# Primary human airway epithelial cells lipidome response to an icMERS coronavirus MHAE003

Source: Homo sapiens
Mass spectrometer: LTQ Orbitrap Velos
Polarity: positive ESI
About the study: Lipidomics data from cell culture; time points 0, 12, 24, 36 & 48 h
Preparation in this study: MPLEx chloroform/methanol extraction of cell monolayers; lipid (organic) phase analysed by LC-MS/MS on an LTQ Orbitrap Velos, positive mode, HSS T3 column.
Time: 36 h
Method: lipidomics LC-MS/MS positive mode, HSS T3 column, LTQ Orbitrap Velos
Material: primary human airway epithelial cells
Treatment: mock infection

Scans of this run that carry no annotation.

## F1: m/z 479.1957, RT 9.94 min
high [over 50%] at m/z 423.2298.
mid [10 to 50%] at m/z 434.4139; 447.2826.
low [up to 10%] at m/z 367.1694; 416.4036; 460.4682; 461.4127; 462.3550.

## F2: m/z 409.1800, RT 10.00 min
high [over 50%] at m/z 391.4062.
mid [10 to 50%] at m/z 306.3532; 308.2906; 349.3320; 351.3215; 363.3688; 373.3958; 377.4075; 390.3900; 392.3810.
low [up to 10%] at m/z 123.1219; 140.1803; 235.2593; 279.2260; 293.2704; 297.2727; 305.2205; 307.2750; 309.3864; 331.3424; 332.3768; 334.3067; 335.3196; 350.2859; 352.2767; 353.3008; 364.3430; 393.4341.

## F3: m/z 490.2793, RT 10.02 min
high [over 50%] at m/z 472.4934; 473.4226.
mid [10 to 50%] at m/z 123.1451; 376.3660; 377.3908; 378.3966; 387.3034; 409.3987; 413.4257; 427.3487; 430.3456; 431.3914; 432.4153; 434.3416; 444.5290; 445.3819; 454.4164; 455.4847; 458.4680; 471.6544.
low [up to 10%] at m/z 372.3144; 373.3774; 388.4170; 389.3876; 390.3873; 416.4879; 433.3584; 446.6667.

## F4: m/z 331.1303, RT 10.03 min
high [over 50%] at m/z 175.1078; 275.1146.
mid [10 to 50%] at m/z 231.1631; 313.2917.
low [up to 10%] at m/z 83.0920; 149.1195; 181.0927; 196.2113; 209.2045; 227.1507; 247.2462; 271.2369; 273.2458; 285.2841; 289.2439; 295.2415; 314.3305.

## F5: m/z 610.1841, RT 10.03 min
high [over 50%] at m/z 355.0695.
mid [10 to 50%] at m/z 149.0447; 221.0840; 239.0947; 281.0508; 285.0093; 299.0614.
low [up to 10%] at m/z 167.0551; 344.9760; 400.9844; 415.0359; 418.9949.

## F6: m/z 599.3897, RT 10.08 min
high [over 50%] at m/z 184.1807; 298.3535; 499.4564.
mid [10 to 50%] at m/z 216.2280; 302.3139; 385.4492; 467.4789; 554.5164.
low [up to 10%] at m/z 159.1156; 166.2054; 184.8160; 376.4565; 459.4343; 581.6117.

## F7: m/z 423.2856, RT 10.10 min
high [over 50%] at m/z 350.3510.
mid [10 to 50%] at m/z 96.1118; 169.2025; 377.3894; 378.3878; 405.4317.
low [up to 10%] at m/z 195.2153; 255.2537; 320.2082; 321.2824; 363.3867; 365.4254; 387.4085; 391.4144; 406.3781.

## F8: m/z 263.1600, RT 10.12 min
high [over 50%] at m/z 141.1104.
mid [10 to 50%] at m/z 149.1261; 217.2705.
low [up to 10%] at m/z 123.1148; 132.1530; 179.1834; 203.2112; 221.2075; 244.2643.

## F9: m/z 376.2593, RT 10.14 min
high [over 50%] at m/z 293.2501; 331.3611; 358.3264.
mid [10 to 50%] at m/z 302.3022; 306.3155; 313.2852; 317.3467; 359.4190.
low [up to 10%] at m/z 99.0730; 123.1561; 191.1720; 209.2260; 211.2469; 235.2457; 275.3153; 292.2907; 301.6796; 314.7350; 316.2625; 319.3079; 320.3977; 340.3918; 347.4297.

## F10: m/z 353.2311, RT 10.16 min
high [over 50%] at m/z 277.2198; 335.3397.
mid [10 to 50%] at m/z 293.3226; 307.3340; 321.2981.
low [up to 10%] at m/z 119.0894; 123.1210; 137.1032; 149.1012; 195.2397; 211.2457; 231.1544; 235.1524; 237.1907; 239.1906; 251.2506; 253.2803; 265.2874; 269.1365; 277.8935; 279.3140; 289.2765; 295.2477; 297.1976; 308.3580; 311.3246; 325.3676; 336.2560.

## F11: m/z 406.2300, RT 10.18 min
high [over 50%] at m/z 304.2971.
mid [10 to 50%] at m/z 305.3255; 306.3632; 378.4323; 387.4420; 388.4154.
low [up to 10%] at m/z 185.1980; 307.3192; 322.3535; 323.3303; 346.3849; 361.4157; 363.4232; 377.4415; 389.3494.

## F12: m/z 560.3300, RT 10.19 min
high [over 50%] at m/z 156.1701; 174.2272; 542.3840.
mid [10 to 50%] at m/z 448.4938; 543.4587.
low [up to 10%] at m/z 387.3073; 423.2924; 424.3082; 447.5119; 485.5543; 497.4335; 500.3846; 502.4955; 515.4612; 524.5183; 525.5972; 528.5233.

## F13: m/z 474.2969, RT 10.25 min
high [over 50%] at m/z 362.4171; 387.3271; 456.5025.
mid [10 to 50%] at m/z 361.4311; 393.4419; 411.4672; 414.4504; 417.6829; 428.5009; 429.4778; 439.4967; 442.3632; 455.5005; 457.4248.
low [up to 10%] at m/z 123.1647; 140.1461; 165.1734; 255.3220; 304.3600; 353.3795; 363.3519; 371.4176; 375.4126; 377.4571; 388.3140; 397.4528; 423.4955; 438.6642.

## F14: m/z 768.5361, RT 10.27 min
high [over 50%] at m/z 467.4643; 585.4987.
mid [10 to 50%] at m/z 385.3210.
low [up to 10%] at m/z 302.2128; 485.5855; 707.7898; 750.6589.

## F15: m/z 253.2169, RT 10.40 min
high [over 50%] at m/z 235.2464.
mid [10 to 50%] at m/z 180.1982; 181.1969; 195.1586; 196.2245; 207.2521; 217.2308.
low [up to 10%] at m/z 95.0592; 123.1317; 125.1250; 135.1742; 137.1061; 138.1251; 139.0695; 140.1599; 141.1870; 151.1981; 153.0856; 154.1638; 165.1614; 179.1988; 193.2205; 197.2139; 211.2452.

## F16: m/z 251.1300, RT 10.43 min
high [over 50%] at m/z 149.0981; 233.2409.
mid [10 to 50%] at m/z 123.1173; 167.1032; 215.2165.
low [up to 10%] at m/z 113.1145; 151.1701; 153.1191; 154.1796; 175.2151; 181.1740; 187.2321; 193.2490; 195.2115; 205.2142; 209.2390; 221.1878; 234.0636.

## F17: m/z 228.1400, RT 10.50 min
high [over 50%] at m/z 128.0474; 170.0020; 175.1130; 186.1388; 212.1143.
mid [10 to 50%] at m/z 88.0939; 113.1201; 157.1658; 164.1651; 171.1088; 175.8348; 199.2520; 223.2744.

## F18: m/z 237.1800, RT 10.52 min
high [over 50%] at m/z 116.9680; 195.0359.
low [up to 10%] at m/z 119.0491; 134.9785; 153.0909; 179.1431; 181.1221; 219.1377; 219.1741.

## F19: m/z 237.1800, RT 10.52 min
high [over 50%] at m/z 195.0648; 219.2728.
mid [10 to 50%] at m/z 123.1284; 153.1961; 179.2079; 181.1852.
low [up to 10%] at m/z 119.0547; 135.0957; 137.1839; 139.1505; 140.1386; 149.1136; 151.1836; 163.1623; 205.1642.

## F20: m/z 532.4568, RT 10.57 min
high [over 50%] at m/z 393.4115; 420.4540.
mid [10 to 50%] at m/z 281.2643; 378.4463; 419.4706; 514.4384.
low [up to 10%] at m/z 140.1679; 146.1118; 394.3511; 421.3925; 469.3551; 515.4264.

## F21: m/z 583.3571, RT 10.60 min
high [over 50%] at m/z 369.3959.
mid [10 to 50%] at m/z 196.2112; 216.2190; 451.4249; 523.4905; 565.5822.
low [up to 10%] at m/z 123.1190; 159.1962; 195.1319; 286.3412; 298.3388; 357.2944; 370.4429; 509.4242; 520.4992; 524.5967; 525.5472; 538.4748; 551.4739; 564.5976; 566.5099.

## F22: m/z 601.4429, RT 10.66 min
high [over 50%] at m/z 210.2000.
mid [10 to 50%] at m/z 138.1666; 210.9296.
low [up to 10%] at m/z 153.1656.

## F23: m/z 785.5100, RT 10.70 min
high [over 50%] at m/z 392.3595; 393.3902; 394.3921.
mid [10 to 50%] at m/z 199.2320; 376.3323; 399.2098; 753.6926; 767.7428; 768.7678.
low [up to 10%] at m/z 309.2575; 344.3071; 375.3810; 409.3332; 437.4340; 467.5533; 631.7267; 645.3522; 672.9089; 687.9418; 697.5569; 698.4099; 711.1731; 713.1207; 749.4257; 750.6677; 755.4840; 766.7712; 777.6694.

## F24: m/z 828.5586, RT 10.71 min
high [over 50%] at m/z 741.8113.
mid [10 to 50%] at m/z 442.4155; 453.3907; 464.5179; 546.5403; 549.5695; 556.4508; 619.5289; 622.0040; 643.7687; 666.6637; 696.6284; 698.6421; 716.8097; 726.7960; 738.7640; 761.5839; 767.5815; 771.4764; 783.1364; 784.0286; 792.6453; 794.8309; 796.3954; 799.6506; 810.7089; 811.6807; 812.8151.

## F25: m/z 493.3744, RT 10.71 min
high [over 50%] at m/z 392.3872; 393.4011.
mid [10 to 50%] at m/z 381.3893; 476.5171.
low [up to 10%] at m/z 382.4301; 409.3422; 449.5212.

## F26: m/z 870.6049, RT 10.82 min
high [over 50%] at m/z 685.7697.
mid [10 to 50%] at m/z 803.6429; 852.5800; 853.4855.
low [up to 10%] at m/z 344.1895; 412.4389; 477.3414; 587.7817; 609.9607; 613.6881; 635.4124; 647.6206; 721.6324; 754.8696; 764.4481; 771.5328; 785.5786; 786.7495; 802.5422; 807.5546; 810.6903; 812.6165; 825.6147; 826.8507; 838.6481; 839.4052; 842.6553; 861.7454.

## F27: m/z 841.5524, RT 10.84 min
high [over 50%] at m/z 450.2192; 656.6562; 823.6104; 824.7101.
mid [10 to 50%] at m/z 207.9680; 369.1554; 412.3252; 509.3818; 513.3956; 523.3777; 573.2780; 657.3639; 701.5651; 705.6537; 709.3821; 720.1061; 721.2140; 743.5415; 752.5398; 753.9148; 765.2515; 769.8232; 779.0967; 781.6156; 797.3889; 809.4307.
low [up to 10%] at m/z 515.5607; 806.8834.

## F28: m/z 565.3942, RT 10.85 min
high [over 50%] at m/z 392.2875; 547.4526.
mid [10 to 50%] at m/z 156.1342; 174.1380.

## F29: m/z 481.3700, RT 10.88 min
high [over 50%] at m/z 393.2834; 394.2846.
mid [10 to 50%] at m/z 392.3404; 463.4422.

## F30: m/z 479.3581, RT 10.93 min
high [over 50%] at m/z 308.1971; 392.2542.
mid [10 to 50%] at m/z 374.2420.
low [up to 10%] at m/z 91.0515; 96.0182; 153.8454; 153.8537; 184.1876; 194.0930; 268.7087; 318.3199; 345.0171; 370.0738; 413.3183; 467.8143.

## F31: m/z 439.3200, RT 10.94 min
high [over 50%] at m/z 310.2024; 394.2598.
mid [10 to 50%] at m/z 308.1957; 309.1997; 375.2457; 376.2492; 393.2582.
low [up to 10%] at m/z 149.0598; 383.1391.

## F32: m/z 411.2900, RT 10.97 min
high [over 50%] at m/z 393.2605.
mid [10 to 50%] at m/z 233.0977; 337.2269; 351.2599; 355.2084; 365.2917; 375.3425; 379.2339; 392.2858; 394.2536; 402.3976.
low [up to 10%] at m/z 123.1045; 149.1006; 255.1487; 271.1606; 279.1865; 283.2597; 295.2502; 309.2406; 327.1136; 348.3242; 352.3260; 353.2492; 366.3205; 367.2696; 369.2082; 376.2843; 395.3427.

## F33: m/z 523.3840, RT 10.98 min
high [over 50%] at m/z 132.0955; 505.3060.
mid [10 to 50%] at m/z 392.2778; 463.3636; 465.3671.
low [up to 10%] at m/z 391.3251; 393.3053; 394.3576; 410.4646; 411.4019; 421.3481; 435.3616; 447.4466; 449.4734; 460.5187; 467.4385; 477.4716; 478.3307; 487.3165; 491.4209; 506.3336.

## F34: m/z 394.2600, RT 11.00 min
high [over 50%] at m/z 309.1997; 310.2024; 376.2494.
mid [10 to 50%] at m/z 281.1952; 308.1964; 394.2599.
low [up to 10%] at m/z 208.1159; 282.2002; 374.2423.

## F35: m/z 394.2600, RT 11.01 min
high [over 50%] at m/z 375.2947; 376.2529.
mid [10 to 50%] at m/z 309.2197.
low [up to 10%] at m/z 281.1915; 308.2000; 310.1953; 374.3681; 376.8819.

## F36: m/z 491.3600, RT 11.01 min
high [over 50%] at m/z 100.1120; 392.2538.
mid [10 to 50%] at m/z 308.1967; 374.2433.
low [up to 10%] at m/z 379.2682.

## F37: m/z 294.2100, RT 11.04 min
high [over 50%] at m/z 276.2037; 277.1548.
mid [10 to 50%] at m/z 221.1651; 238.1749; 248.2993; 258.0596; 259.2198.
low [up to 10%] at m/z 124.0810; 151.0763; 154.1297; 165.1193; 168.1370; 177.1153; 195.1928; 206.1774; 209.2045; 210.1299; 220.1616; 224.2482; 230.1972; 234.1835; 236.2166; 237.2714; 246.1589; 247.2090; 262.2054; 284.9659.

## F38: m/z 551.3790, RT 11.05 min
high [over 50%] at m/z 392.3081.
mid [10 to 50%] at m/z 160.1099; 533.3948.
low [up to 10%] at m/z 142.0770.

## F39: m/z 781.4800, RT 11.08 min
high [over 50%] at m/z 390.3478; 749.5645; 763.4539; 764.5570.
mid [10 to 50%] at m/z 389.3384; 392.3294; 393.3351; 403.2882; 465.3885; 487.5532; 611.4586; 625.4913; 666.6699; 669.6860; 677.1193; 679.5173; 680.8657; 693.5994; 694.6580; 696.3262; 700.6844; 705.7418; 718.5117; 721.5563; 723.5608; 738.4908; 745.5239; 765.5535.

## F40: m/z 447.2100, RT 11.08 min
high [over 50%] at m/z 447.2054.
mid [10 to 50%] at m/z 353.1876; 391.1433.
low [up to 10%] at m/z 136.0523; 165.0310; 241.0621; 297.1252.

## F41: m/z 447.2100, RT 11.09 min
high [over 50%] at m/z 353.2414; 391.1606.
mid [10 to 50%] at m/z 429.3103.
low [up to 10%] at m/z 297.1371; 344.3573; 345.2560; 428.3614; 430.3432; 431.1521.

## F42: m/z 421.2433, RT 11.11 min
high [over 50%] at m/z 291.1938; 376.2593.
mid [10 to 50%] at m/z 375.2513.
low [up to 10%] at m/z 123.0800; 140.1433; 149.0595; 235.1185; 253.1284; 337.0225; 337.1860; 393.0855.

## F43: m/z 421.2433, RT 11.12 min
high [over 50%] at m/z 319.1707.
mid [10 to 50%] at m/z 337.1393; 376.2796.
low [up to 10%] at m/z 320.1419; 375.2548; 403.2861; 404.3157.

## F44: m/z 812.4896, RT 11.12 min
high [over 50%] at m/z 207.9980.
mid [10 to 50%] at m/z 120.9660; 605.5518.
low [up to 10%] at m/z 95.0858; 97.1019; 109.1013; 110.0212; 123.1169; 224.7790; 360.0642.

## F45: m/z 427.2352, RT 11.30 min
high [over 50%] at m/z 140.0724; 409.3756.
mid [10 to 50%] at m/z 269.2140; 287.2349; 367.2668; 381.4077; 382.3239; 395.2702; 410.3839.
low [up to 10%] at m/z 129.1561; 140.9842; 185.2035; 237.2453; 239.2830; 255.2205; 261.2085; 267.2764; 297.2577; 311.2139; 315.3213; 325.2863; 351.2517; 353.2744; 364.3720; 369.2984; 371.3376; 383.2998; 391.3985.

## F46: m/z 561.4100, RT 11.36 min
high [over 50%] at m/z 170.0944; 392.2599.
mid [10 to 50%] at m/z 449.4464; 503.2972; 532.5446; 533.5217; 543.4587.
low [up to 10%] at m/z 153.0927; 393.1678; 448.3912; 475.5059; 485.2271; 487.4961; 498.4243; 501.4523; 504.2510; 529.3707; 544.5056.

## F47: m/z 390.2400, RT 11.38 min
high [over 50%] at m/z 306.2085.
mid [10 to 50%] at m/z 307.1849; 372.2607.
low [up to 10%] at m/z 223.1049; 362.2544.

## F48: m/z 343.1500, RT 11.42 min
high [over 50%] at m/z 221.0935.
mid [10 to 50%] at m/z 297.1358; 298.2619; 325.2338.
low [up to 10%] at m/z 177.0659; 193.1027; 220.0975; 283.1514; 287.1629.

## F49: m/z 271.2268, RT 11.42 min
high [over 50%] at m/z 243.1466; 253.1979.
mid [10 to 50%] at m/z 149.0533; 201.2065; 211.0930; 215.1130; 225.1819; 229.1852; 235.2289; 254.2839.
low [up to 10%] at m/z 123.0405; 127.1252; 135.0567; 155.1070; 169.1024; 171.1523; 173.1929; 187.0513; 189.1671; 197.1677; 199.0568; 213.2098; 227.1554; 237.1790; 239.1907; 242.2997; 243.7643.

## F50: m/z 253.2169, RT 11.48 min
high [over 50%] at m/z 235.1919.
mid [10 to 50%] at m/z 181.1261; 196.1478; 197.0750; 207.1481; 217.1631; 236.1772.
low [up to 10%] at m/z 97.0746; 111.0903; 113.0291; 125.0880; 137.1198; 138.0895; 139.0635; 141.1779; 151.1416; 153.0854; 155.1556; 161.1248; 165.1903; 178.1572; 179.2030; 180.1431; 193.1815; 195.0941; 211.1534; 221.1440; 225.2326.

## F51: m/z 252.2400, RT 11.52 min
high [over 50%] at m/z 180.2117.
mid [10 to 50%] at m/z 138.0908; 140.1332; 153.1394; 195.1945; 234.1794.
low [up to 10%] at m/z 113.1110; 235.1971.
